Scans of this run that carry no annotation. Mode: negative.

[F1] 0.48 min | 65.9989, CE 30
m/z|RelativeIntensity
65.9998|10000

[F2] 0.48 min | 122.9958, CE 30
m/z|RelativeIntensity
79.0069|1069
122.9953|10000

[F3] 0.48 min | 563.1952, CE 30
m/z|RelativeIntensity
112.0403|272
124.0401|1935
156.0654|10000
196.9765|262
563.1989|746

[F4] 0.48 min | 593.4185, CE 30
m/z|RelativeIntensity
309.1510|83
337.1820|87
579.4006|119
593.4220|10000

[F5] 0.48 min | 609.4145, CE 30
m/z|RelativeIntensity
325.1430|62
593.4209|73
609.4201|10000

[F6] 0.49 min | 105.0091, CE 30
m/z|RelativeIntensity
45.0009|10000

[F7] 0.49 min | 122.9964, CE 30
m/z|RelativeIntensity
122.9943|10000

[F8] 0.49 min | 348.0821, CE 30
m/z|RelativeIntensity
41.9989|2207
65.9980|2463
66.0062|344
67.0011|1616
90.0126|535
93.0088|1700
94.0119|1572
106.0042|1162
109.0006|442
112.0368|1418
120.0065|309
123.9962|1727
125.9965|1267
126.0318|1346
126.9060|477
133.0102|488
134.0003|1306
137.0259|413
147.9997|601
154.0255|5078
155.0328|2458
163.9900|542
170.0186|920
180.0237|1136
193.0338|2744
199.0244|2189
203.0090|402
216.9743|623
221.0260|1259
222.9881|1263
223.0017|632
224.0964|634
227.0546|10000
247.0223|1552
266.0679|1610
278.0674|235

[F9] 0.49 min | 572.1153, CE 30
m/z|RelativeIntensity
80.9648|10000
96.0077|628
142.0504|225
159.9695|2377
206.0109|6733

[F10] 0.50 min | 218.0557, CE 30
m/z|RelativeIntensity
41.9989|5186
50.0051|1487
65.9973|534
71.9709|2900
80.9151|1655
91.0319|2258
92.0175|1009
106.0161|3113
115.9595|2549
118.0186|286
118.0308|286
119.0249|4590
126.9051|10000
129.0547|597
133.0076|1061
134.0127|7915
135.0173|611
144.0518|631
144.9949|1899
145.0101|950
145.0473|2217
146.0587|2700
149.0598|1926
150.0036|644
160.0036|998
163.0139|1007
163.0578|2350
170.0296|1371
173.0127|2421
178.0348|1754
191.0403|3997

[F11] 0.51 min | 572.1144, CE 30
m/z|RelativeIntensity
80.9651|10000
96.0082|697
142.0499|294
159.9697|2520
206.0112|6475

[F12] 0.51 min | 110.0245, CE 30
m/z|RelativeIntensity
50.0044|10000

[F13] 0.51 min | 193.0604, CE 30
m/z|RelativeIntensity
42.0009|656
64.0201|1458
66.0012|576
74.0051|784
80.9642|3186
91.0271|773
92.0175|291
94.0298|10000
95.9534|396
119.0272|1215
120.0061|665
121.0360|891
137.0086|710
138.0182|475
166.0464|522

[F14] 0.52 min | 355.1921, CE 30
m/z|RelativeIntensity
183.0101|399
184.0172|52
355.1937|10000

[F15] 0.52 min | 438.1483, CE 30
m/z|RelativeIntensity
41.9994|1353
57.9940|746
89.0256|209
96.0078|229
110.0239|348
112.0383|500
124.0401|5073
126.0561|610
156.0662|10000
204.0538|442
222.0771|407
233.0920|350
277.0586|303
278.0628|249
322.0918|473
333.1077|322
337.0654|604
438.1504|303

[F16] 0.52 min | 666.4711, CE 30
m/z|RelativeIntensity
410.2346|179
666.4739|10000

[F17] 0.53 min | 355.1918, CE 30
m/z|RelativeIntensity
183.0106|389
184.0174|53
341.1753|104
355.1938|10000

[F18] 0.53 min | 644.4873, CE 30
m/z|RelativeIntensity
388.2494|196
644.4916|10000

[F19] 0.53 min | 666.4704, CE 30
m/z|RelativeIntensity
410.2347|143
644.4886|1055
666.4739|10000

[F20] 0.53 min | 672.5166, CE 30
m/z|RelativeIntensity
388.2491|122
666.4672|54
672.5197|10000

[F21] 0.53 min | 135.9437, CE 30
m/z|RelativeIntensity
109.9433|10000

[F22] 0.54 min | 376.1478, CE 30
m/z|RelativeIntensity
126.0596|10000

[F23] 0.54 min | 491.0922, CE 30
m/z|RelativeIntensity
96.9597|1031
124.9913|10000
213.0664|781
230.0442|321
249.0779|320
257.0563|3767
276.0857|1411
303.0979|4490

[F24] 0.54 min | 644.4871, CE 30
m/z|RelativeIntensity
388.2507|222
644.4903|10000

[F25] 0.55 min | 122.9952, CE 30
m/z|RelativeIntensity
53.0238|6787
79.9566|10000
122.9972|2067

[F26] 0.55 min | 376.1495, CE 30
m/z|RelativeIntensity
126.0597|10000
161.0715|271

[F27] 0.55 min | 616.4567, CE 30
m/z|RelativeIntensity
360.2173|126
388.2486|68
614.5020|66
616.4587|10000

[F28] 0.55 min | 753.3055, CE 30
m/z|RelativeIntensity
126.0563|7974
251.1030|10000
376.1508|5645

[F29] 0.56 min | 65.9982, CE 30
m/z|RelativeIntensity
65.9993|10000

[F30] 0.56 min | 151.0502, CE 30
m/z|RelativeIntensity
40.0065|5576
42.0007|10000
42.0103|7856
50.0049|4675
61.9874|9546
92.0329|6343

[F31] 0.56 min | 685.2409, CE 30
m/z|RelativeIntensity
126.0556|10000
251.1027|6069
308.0865|3906
376.1494|2106

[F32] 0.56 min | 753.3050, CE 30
m/z|RelativeIntensity
126.0563|8892
251.1022|10000
376.1489|6196

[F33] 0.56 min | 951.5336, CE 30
m/z|RelativeIntensity
57.9760|60
251.1010|70
376.1516|88
891.5188|61
951.5420|10000

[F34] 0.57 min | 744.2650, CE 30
m/z|RelativeIntensity
112.0390|367
124.9886|254
126.0555|10000
129.0168|381
156.0634|362
170.0441|1615
171.0465|216
222.0761|5166
242.0642|1608
249.0882|434
251.1019|9062
321.0693|2010
367.1128|1461
376.1499|4150

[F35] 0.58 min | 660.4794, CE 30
m/z|RelativeIntensity
124.9907|642
126.0546|51
308.0884|74
660.4844|10000

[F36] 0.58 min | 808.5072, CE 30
m/z|RelativeIntensity
303.2311|288
375.2260|448
637.3598|54
808.5131|10000

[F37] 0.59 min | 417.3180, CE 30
m/z|RelativeIntensity
59.0141|10000

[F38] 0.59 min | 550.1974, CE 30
m/z|RelativeIntensity
65.9996|417
97.0271|226
112.0388|10000
113.0234|638
143.0331|5879
156.0644|299
222.0383|1680
268.0796|7554

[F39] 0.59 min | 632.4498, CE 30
m/z|RelativeIntensity
242.0634|82
376.2108|103
632.4529|10000

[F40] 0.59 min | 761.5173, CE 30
m/z|RelativeIntensity
303.2306|2346
448.2792|251
734.5102|10000
761.5223|8188

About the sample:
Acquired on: ABI Sciex 6600 TripleTOF
Study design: Two symbiotic corals, the stony coral Galaxea fascicularis and the soft coral Clavularia inflata, were exposed to acute heat stress (33 °C for 72 h) or kept at 27 °C. Whole holobiont metabolomes were compared to identify lineage-specific thermal responses.
Sample: method: HILIC, negative mode; run type: pooled QC; material: Holobiont; chromatography: HILIC; ACQUITY UPLC BEH Amide (100 x 2.1mm,1.7um); sample source: holobiont
Dataset: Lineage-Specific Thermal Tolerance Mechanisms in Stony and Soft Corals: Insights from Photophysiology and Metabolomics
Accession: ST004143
